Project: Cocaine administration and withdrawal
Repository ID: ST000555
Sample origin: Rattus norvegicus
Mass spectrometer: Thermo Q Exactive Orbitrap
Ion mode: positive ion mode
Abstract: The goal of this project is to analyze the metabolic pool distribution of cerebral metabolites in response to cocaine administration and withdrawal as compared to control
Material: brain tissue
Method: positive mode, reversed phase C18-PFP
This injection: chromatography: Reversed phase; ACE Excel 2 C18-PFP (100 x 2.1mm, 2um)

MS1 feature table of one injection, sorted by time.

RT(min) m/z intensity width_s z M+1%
4.39 598.2 9.6e4 2 - -
4.39 231.0 5.7e4 3 - -
4.39 592.0 4.8e4 2 1 35
4.39 453.3 4.4e4 2 - -
4.39 452.3 4.1e4 3 - -
4.39 222.2 3.1e4 38 - -
4.39 434.5 2.6e4 3 - -
4.39 438.9 2.4e4 2 - -
4.39 315.2 2.3e4 7 - -
4.39 449.0 2.2e4 2 - -
4.40 590.9 7.2e4 2 - -
4.40 885.7 2.5e4 2 - -
4.41 155.1 4.6e4 68 - -
4.41 613.3 4.4e4 4 - -
4.41 579.0 3.0e4 1 - -
4.41 179.2 3.0e4 23 - -
4.41 593.9 2.7e4 3 - -
4.41 458.5 2.6e4 1 - -
4.41 450.1 2.6e4 3 - -
4.41 347.2 2.5e4 2 - -
4.41 348.1 2.5e4 4 1 34
4.41 454.4 9.4e4 4 1 26
4.41 462.9 8.5e4 2 - -
4.41 464.1 6.8e4 2 1 34
4.41 605.5 5.7e4 2 - -
4.41 599.8 4.5e4 2 1 29
4.41 606.5 4.3e4 2 - -
4.41 330.1 4.3e4 3 - -
4.41 991.0 2.6e4 3 - -
4.42 615.0 2.8e4 3 - -
4.42 332.1 2.3e4 3 - -
4.42 458.9 2.1e4 2 - -
4.43 627.6 7.1e4 2 1 27
4.43 620.1 6.7e4 3 1 45
4.43 626.5 6.1e4 2 - -
4.43 475.1 5.9e4 2 - -
4.43 608.6 3.6e4 2 1 27
4.43 469.5 2.7e4 3 - -
4.43 625.8 1.0e5 3 - -
4.43 906.2 3.7e4 1 - -
4.43 620.5 3.5e4 2 - -
4.43 476.2 3.4e4 3 - -
4.43 86.5 3.0e4 16 - -
4.43 471.3 2.6e4 3 - -
4.44 467.7 3.3e4 3 1 29
4.44 473.4 2.6e4 3 - -
4.44 230.2 2.3e4 4 - -
4.45 640.5 1.1e5 2 1 31
4.45 486.2 7.9e4 4 1 45
4.45 485.1 7.8e4 2 - -
4.45 933.7 3.3e4 4 - -
4.45 472.2 2.9e4 2 - -
4.45 955.9 2.8e4 4 - -
4.45 623.5 2.7e4 2 - -
4.45 635.7 2.4e4 3 - -
4.46 496.0 8.8e4 2 1 48
4.46 206.9 6.4e4 27 - -
4.46 649.6 4.3e4 3 1 63
4.46 492.0 3.9e4 4 - -
4.46 483.2 2.9e4 2 1 48
4.46 655.1 8.3e4 2 1 36
4.46 478.9 5.2e4 3 - -
4.46 643.7 3.9e4 2 - -
4.46 497.6 3.5e4 3 - -
4.46 915.3 2.2e4 4 - -
4.47 489.7 5.2e4 2 - -
4.47 498.6 4.8e4 2 - -
4.47 502.7 4.5e4 4 1 39
4.47 671.7 4.4e4 2 1 40
4.47 291.2 3.8e4 2 - -
4.47 658.4 3.7e4 3 1 38
4.47 492.5 2.4e4 4 - -
4.47 505.7 2.2e4 3 - -
4.48 669.9 9.6e4 1 1 32
4.48 290.2 6.2e4 2 - -
4.48 494.1 3.7e4 2 - -
4.48 664.0 3.5e4 2 - -
4.48 289.2 3.2e4 3 - -
4.49 204.1 6.4e4 14 - -
4.49 514.5 4.3e4 2 - -
4.49 509.3 4.3e4 2 1 50
4.49 503.0 3.1e4 4 - -
4.49 504.8 2.9e4 2 - -
4.49 517.9 1.0e5 3 1 34
4.49 187.0 9.4e4 53 - -
4.49 684.6 7.0e4 2 - -
4.49 505.1 3.9e4 3 - -
4.49 500.9 3.3e4 2 - -
4.49 678.8 3.3e4 2 - -
4.49 513.6 3.2e4 2 - -
4.49 512.3 2.4e4 3 - -
4.49 906.2 2.2e4 2 - -
4.50 283.8 6.9e4 3 - -
4.50 464.3 4.1e4 3 - -
4.50 511.5 2.8e4 3 - -
4.50 686.7 2.8e4 2 - -
4.50 701.1 2.7e4 2 - -
4.50 700.0 2.2e4 2 - -
4.51 529.0 9.9e4 2 1 52
4.51 470.8 9.4e4 2 - -
4.51 524.6 5.1e4 3 1 52
4.51 531.0 3.7e4 2 - -
4.51 992.6 3.4e4 4 - -
4.51 285.0 3.4e4 2 - -
4.51 254.4 3.2e4 3 - -
4.51 347.0 2.6e4 4 - -
4.51 817.3 2.4e4 2 - -
4.51 515.8 2.4e4 2 - -
4.51 526.3 2.3e4 2 - -
4.51 465.5 9.4e4 2 1 37
4.51 255.2 8.0e4 1 - -
4.51 449.5 6.4e4 2 - -
4.51 541.1 6.3e4 2 - -
4.51 450.3 4.8e4 2 1 44
4.51 535.8 4.7e4 2 - -
4.51 926.3 4.0e4 2 - -
4.51 387.2 2.5e4 2 - -
4.51 702.5 2.2e4 3 - -
4.51 520.3 2.2e4 3 - -
4.52 540.0 9.0e4 2 - -
4.52 522.9 4.4e4 2 - -
4.52 434.6 3.4e4 2 1 41
4.52 527.1 3.2e4 1 1 53
4.52 254.1 2.8e4 2 - -
4.53 231.2 7.6e4 2 - -
4.53 433.7 6.5e4 3 - -
4.53 268.1 4.7e4 2 - -
4.53 538.2 4.4e4 2 - -
4.53 546.7 3.9e4 2 - -
4.53 433.0 3.8e4 2 - -
4.53 542.5 3.7e4 2 - -
4.53 389.4 3.7e4 4 - -
4.53 232.2 3.6e4 3 - -
4.53 269.0 3.1e4 2 - -
4.53 432.2 2.9e4 2 - -
4.53 340.1 2.9e4 2 - -
4.53 384.2 2.6e4 6 1 40
4.53 730.4 2.3e4 2 - -
4.53 321.2 2.3e4 3 - -
4.53 551.0 7.3e4 2 - -
4.53 728.5 6.4e4 2 - -
4.53 267.1 2.7e4 3 - -
4.54 562.0 9.2e4 2 - -
4.54 563.3 5.5e4 2 1 52
4.54 553.4 3.9e4 2 - -
4.54 557.8 3.8e4 2 - -
4.55 743.3 4.7e4 2 - -
4.55 931.4 3.3e4 4 - -
4.55 993.5 2.7e4 2 - -
4.55 938.3 2.6e4 4 - -
4.55 987.5 2.6e4 3 - -
4.55 984.8 2.1e4 3 - -
4.55 574.2 6.7e4 2 1 45
4.55 568.7 5.5e4 2 1 42
4.55 556.1 5.0e4 2 - -
4.55 560.4 2.9e4 2 - -
4.55 268.3 2.5e4 3 - -
4.55 320.2 2.3e4 4 - -
4.56 239.1 5.0e4 3 - -
4.56 330.5 4.3e4 4 - -
4.56 314.2 3.8e4 3 - -
4.56 331.1 3.5e4 3 - -
4.56 332.0 2.9e4 2 1 34
4.56 315.2 2.4e4 4 - -
4.57 584.2 6.9e4 2 - -
4.57 579.8 4.7e4 2 1 43
4.57 585.3 4.3e4 2 - -
4.57 571.3 3.8e4 2 1 33
4.58 192.2 9.9e4 2 - -
4.58 595.1 6.0e4 2 - -
4.58 586.6 5.1e4 2 1 20
4.58 596.0 4.6e4 3 - -
4.58 577.9 4.4e4 4 1 15
4.58 261.1 3.4e4 6 - -
4.58 787.3 2.9e4 2 - -
4.58 193.2 2.8e4 3 - -
4.58 606.2 6.2e4 2 - -
4.58 597.5 5.0e4 3 - -
4.58 591.0 4.0e4 4 - -
4.58 868.8 3.5e4 2 - -
4.58 593.0 2.9e4 2 - -
4.58 959.4 2.8e4 5 - -
4.58 594.0 2.7e4 4 - -
4.58 596.6 2.7e4 1 - -
4.58 824.8 2.2e4 3 - -
4.58 908.7 2.1e4 2 - -
4.59 606.0 3.4e4 4 - -
4.59 597.8 3.4e4 3 - -
4.59 488.7 2.7e4 3 - -
4.60 988.9 6.9e4 3 - -
4.60 617.0 4.2e4 2 - -
4.60 160.2 3.4e4 6 - -
4.60 593.6 3.0e4 4 - -
4.61 604.0 4.0e4 3 - -
4.61 619.6 2.9e4 2 - -
4.61 480.2 2.7e4 2 - -
4.61 615.4 2.2e4 2 - -
4.61 880.5 2.1e4 3 - -
4.61 628.2 5.3e4 2 - -
4.61 860.3 3.2e4 3 - -
